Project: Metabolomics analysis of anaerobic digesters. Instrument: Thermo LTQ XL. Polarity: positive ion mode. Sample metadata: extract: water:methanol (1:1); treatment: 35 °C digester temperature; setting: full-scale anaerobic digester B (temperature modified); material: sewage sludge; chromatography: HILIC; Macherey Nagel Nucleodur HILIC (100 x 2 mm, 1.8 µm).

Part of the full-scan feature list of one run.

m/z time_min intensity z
164.104 16.69 3.1e4 -
793.497 16.69 1.1e4 -
164.123 16.69 8.9e3 -
124.087 16.71 1.1e4 -
90.525 16.71 7.9e3 -
146.093 16.72 3.3e4 -
256.939 16.72 3.0e4 -
286.121 16.72 1.5e4 -
200.042 16.72 1.2e4 -
191.022 16.72 9.7e3 -
165.965 16.74 2.6e4 -
146.094 16.74 1.2e4 -
164.098 16.74 8.9e3 -
98.975 16.75 3.0e4 -
255.989 16.75 1.2e4 -
309.098 16.75 9.2e3 -
101.071 16.77 4.5e4 -
105.042 16.77 1.6e4 -
326.067 16.77 1.4e4 -
213.934 16.77 1.4e4 -
358.368 16.77 9.8e3 -
163.132 16.77 9.4e3 -
256.947 16.77 9.0e3 -
109.076 16.77 8.3e3 -
200.032 16.77 8.1e3 -
277.105 16.78 8.7e3 -
646.808 16.78 8.1e3 -
166.112 16.80 1.4e4 -
638.203 16.80 1.1e4 -
200.019 16.81 1.8e4 -
158.996 16.86 2.0e5 -
243.287 16.86 1.4e4 -
455.347 16.86 1.1e4 -
165.109 16.87 2.3e5 -
98.975 16.87 2.3e4 -
474.975 16.87 9.9e3 -
262.981 16.87 8.2e3 -
146.094 16.89 2.5e4 -
100.112 16.90 9.7e3 -
114.091 16.92 1.6e4 -
112.895 16.93 1.7e4 -
647.008 16.93 1.5e4 -
180.994 16.93 1.1e4 -
81.988 16.95 3.9e4 -
297.965 16.95 1.3e4 -
109.076 16.95 1.2e4 -
164.080 16.95 8.3e3 -
158.996 16.96 2.5e5 -
151.096 16.96 1.8e4 -
325.072 16.96 1.3e4 -
309.098 16.96 9.4e3 -
141.113 16.96 8.2e3 -
325.072 16.98 1.5e4 -
59.073 16.98 9.3e3 -
118.086 16.99 1.2e4 -
638.404 16.99 8.7e3 -
74.096 17.01 2.0e5 -
104.992 17.01 2.7e4 -
261.130 17.01 1.6e4 -
256.952 17.01 9.7e3 -
98.975 17.02 2.9e4 -
191.022 17.02 1.0e4 -
158.153 17.02 9.5e3 -
158.985 17.04 1.8e4 -
164.106 17.05 4.9e4 -
286.106 17.07 1.3e4 -
193.142 17.07 1.2e4 -
90.525 17.07 9.4e3 -
82.970 17.08 1.1e4 -
200.019 17.10 2.2e4 -
326.067 17.10 1.4e4 -
124.087 17.10 9.8e3 -
183.061 17.11 1.0e4 -
165.109 17.13 2.4e5 -
177.007 17.13 8.4e3 -
158.012 17.14 1.2e5 -
277.477 17.14 8.9e3 -
158.996 17.16 2.2e5 -
647.209 17.16 1.7e4 -
256.952 17.16 8.8e3 -
104.992 17.17 1.5e4 -
61.047 17.17 1.5e4 -
268.103 17.17 1.4e4 -
325.072 17.19 1.6e4 -
358.012 17.19 1.0e4 -
414.953 17.20 2.2e4 -
208.990 17.20 1.2e4 -
112.895 17.22 2.4e4 -
164.119 17.22 2.1e4 -
168.122 17.22 1.0e4 -
665.019 17.22 8.5e3 -
75.099 17.22 8.4e3 -
164.079 17.23 1.9e4 -
200.027 17.23 1.8e4 -
286.120 17.23 1.4e4 -
202.019 17.23 1.1e4 -
255.989 17.23 9.0e3 -
158.985 17.24 1.6e4 -
164.140 17.26 1.5e4 -
199.180 17.26 1.3e4 -
